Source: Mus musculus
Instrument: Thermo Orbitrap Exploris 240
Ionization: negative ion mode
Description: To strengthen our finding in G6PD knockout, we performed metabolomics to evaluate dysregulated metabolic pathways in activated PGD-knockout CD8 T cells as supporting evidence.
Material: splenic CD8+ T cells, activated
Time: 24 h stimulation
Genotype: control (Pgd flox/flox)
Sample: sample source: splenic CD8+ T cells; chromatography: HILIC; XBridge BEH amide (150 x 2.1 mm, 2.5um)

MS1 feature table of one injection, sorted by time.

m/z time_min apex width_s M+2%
148.044 9.48 4.6e5 8 -
125.900 9.48 2.3e5 18 -
228.932 9.48 5.3e4 32 -
270.943 9.48 3.5e4 36 -
188.939 9.51 1.4e5 33 -
196.994 9.51 7.8e4 43 -
204.913 9.56 5.0e4 36 -
217.003 9.58 2.8e5 67 -
204.971 9.58 7.1e4 36 -
181.009 9.61 6.2e4 45 -
230.047 9.63 7.6e4 18 -
188.036 9.63 3.2e4 22 -
246.981 9.63 3.0e4 39 -
299.068 9.66 3.8e4 26 -
176.984 9.68 3.7e4 56 -
168.836 9.70 3.6e4 50 -
132.868 9.72 3.6e5 22 -
87.020 9.72 5.1e4 23 -
103.957 9.74 4.4e4 74 -
211.001 9.76 5.4e4 14 -
245.845 9.76 3.6e4 85 -
247.994 9.76 2.8e4 16 -
323.024 9.78 6.3e4 14 -
247.843 9.78 3.6e4 84 -
344.046 9.78 3.2e4 17 -
123.902 9.80 4.1e5 15 -
112.986 9.80 3.4e5 15 -
128.032 9.82 3.2e5 7 -
128.031 9.82 1.0e5 8 -
89.026 9.82 8.5e4 7 -
317.016 9.82 3.8e4 18 -
83.025 9.82 2.8e4 38 -
132.868 9.84 4.7e5 7 -
71.014 9.84 1.8e5 12 -
118.005 9.84 7.0e4 270 -
452.066 9.84 5.9e4 25 -
301.042 9.86 2.2e5 26 -
685.201 9.86 1.3e5 20 -
349.124 9.86 6.3e4 27 -
263.899 9.86 6.2e4 26 -
123.902 9.88 4.0e5 15 -
125.901 9.88 1.1e5 22 -
216.062 9.88 4.5e4 21 -
265.897 9.88 3.9e4 17 -
261.902 9.89 6.9e4 26 -
641.091 9.89 6.6e4 32 -
239.970 9.91 3.9e4 48 -
488.042 9.91 2.8e4 24 -
136.863 9.93 1.0e5 8 -
509.146 9.93 9.3e4 23 -
156.991 9.93 8.5e4 65 -
176.093 9.93 3.7e4 22 -
121.030 9.95 5.0e5 93 -
132.868 9.95 4.5e5 7 -
286.025 9.95 4.3e4 22 -
217.083 9.95 3.0e4 10 -
210.038 9.97 5.1e5 28 -
112.986 9.97 3.6e5 9 -
234.976 9.97 2.5e5 61 39
218.006 9.97 4.0e4 39 -
312.998 9.97 2.9e4 20 -
244.965 9.99 1.4e5 49 -
73.030 9.99 1.2e5 36 -
134.866 9.99 8.6e4 13 -
509.647 9.99 5.3e4 22 -
185.155 9.99 5.1e4 292 -
203.023 9.99 5.0e4 47 -
227.932 9.99 4.4e4 18 -
180.067 10.00 4.8e5 4 -
132.868 10.00 4.1e5 7 -
240.970 10.00 3.6e5 52 -
242.967 10.00 2.0e5 51 -
227.691 10.00 1.7e5 17 -
581.109 10.00 1.5e5 18 -
225.934 10.00 9.0e4 15 -
337.019 10.00 5.2e4 25 -
216.968 10.00 3.9e4 14 -
732.135 10.00 3.8e4 15 -
226.003 10.00 3.4e4 23 -
308.084 10.00 3.0e4 24 -
430.083 10.02 5.5e5 19 2
295.034 10.02 2.2e5 19 8
129.032 10.02 1.7e5 20 -
227.693 10.02 1.4e5 14 -
446.057 10.02 1.1e5 19 11
227.961 10.02 1.0e5 11 -
424.066 10.02 6.7e4 17 -
408.089 10.02 5.0e4 11 -
270.047 10.02 3.1e4 24 -
575.092 10.02 3.1e4 17 -
297.071 10.02 3.0e4 6 -
77.025 10.02 2.8e4 11 -
91.031 10.04 7.2e4 16 -
597.084 10.04 4.8e4 15 -
295.025 10.04 3.3e4 24 -
459.122 10.04 2.9e4 20 -
113.024 10.06 2.1e5 13 -
202.079 10.06 2.0e5 20 -
161.046 10.06 1.7e5 15 -
765.914 10.06 6.8e4 10 -
610.148 10.06 4.4e4 13 -
145.051 10.06 3.5e4 70 -
226.012 10.06 3.5e4 28 -
412.071 10.06 2.8e4 21 -
559.115 10.06 2.8e4 13 -
314.946 10.09 7.3e4 45 -
89.023 10.09 5.0e4 48 -
361.061 10.09 4.2e4 26 -
122.033 10.09 3.4e4 40 -
518.129 10.09 2.9e4 13 -
213.013 10.11 1.2e5 10 -
308.108 10.11 7.5e4 17 -
222.038 10.11 7.5e4 20 -
309.097 10.11 6.0e4 18 -
481.105 10.11 3.2e4 17 -
330.081 10.13 6.1e4 19 -
292.042 10.13 2.8e4 31 -
119.035 10.16 3.2e5 56 -
239.077 10.16 5.6e4 18 -
331.091 10.16 4.2e4 13 -
190.010 10.16 3.8e4 9 -
71.014 10.18 5.2e5 16 -
124.008 10.18 2.9e5 5 -
174.992 10.18 1.0e5 55 -
149.046 10.18 5.4e4 30 -
177.077 10.18 4.8e4 125 -
261.059 10.18 4.3e4 12 -
255.982 10.18 3.4e4 9 -
359.118 10.18 3.4e4 11 -
201.026 10.21 4.0e5 37 2
161.046 10.21 3.3e5 15 -
242.052 10.21 3.0e5 12 -
275.032 10.21 9.5e4 8 -
115.004 10.21 5.2e4 8 -
74.025 10.21 3.0e4 39 -
113.025 10.24 4.4e5 16 -
101.025 10.24 4.3e5 20 -
143.035 10.24 3.8e5 15 -
153.017 10.24 1.5e5 12 -
131.035 10.24 1.3e5 16 -
326.110 10.24 1.2e5 9 21
99.045 10.24 4.8e4 24 -
262.070 10.24 4.8e4 15 -
202.049 10.24 3.8e4 12 -
360.128 10.24 3.0e4 20 -
181.009 10.24 2.7e4 21 -
126.003 10.26 1.1e5 5 -
147.049 10.26 4.6e4 11 -
208.985 10.26 4.6e4 6 -
181.966 10.26 3.8e4 12 -
366.108 10.29 4.1e5 24 -
218.011 10.29 2.8e4 14 -
283.030 10.31 7.1e4 37 -
193.035 10.31 4.5e4 21 -
327.064 10.31 3.2e4 14 -
134.866 10.34 4.4e5 13 -
132.868 10.34 4.1e5 17 -
112.986 10.34 3.4e5 70 -
136.863 10.34 1.1e5 25 -
223.798 10.34 4.6e4 15 -
181.029 10.34 4.0e4 13 -
304.071 10.36 5.7e5 11 4
126.003 10.36 4.2e5 6 -
158.046 10.36 4.1e5 5 -
102.020 10.36 1.9e5 6 -
408.044 10.36 3.5e4 10 -
111.020 10.38 1.5e5 4 -
129.019 10.38 7.0e4 7 -
338.110 10.38 6.2e4 6 -
289.102 10.38 3.2e4 9 -
333.092 10.40 2.8e5 9 4
418.000 10.40 1.1e5 14 -
458.106 10.40 3.6e4 8 -
564.998 10.40 3.1e4 11 -
102.020 10.42 3.3e5 6 -
312.094 10.42 2.9e5 9 -
320.080 10.42 7.0e4 8 -
310.997 10.42 7.0e4 14 -
543.015 10.42 6.3e4 11 -
132.027 10.42 4.0e4 7 -
442.110 10.42 3.8e4 12 -
279.027 10.42 3.5e4 7 -
245.845 10.42 3.5e4 14 -
116.072 10.44 6.1e5 7 -
99.006 10.44 1.7e5 23 -
192.034 10.44 6.5e4 10 -
297.973 10.44 5.2e4 8 -
247.843 10.44 3.2e4 15 -
199.969 10.46 3.2e5 11 8
105.019 10.46 2.2e5 12 -
124.004 10.46 1.4e5 6 -
116.035 10.46 1.2e5 5 -
187.072 10.46 9.6e4 7 -
203.067 10.46 3.4e4 10 -
331.076 10.46 3.0e4 9 -
379.196 10.46 2.7e4 11 -
509.146 10.47 3.9e5 12 -
124.005 10.47 3.9e5 9 -
243.062 10.47 1.6e5 6 -
182.057 10.47 1.0e5 6 -
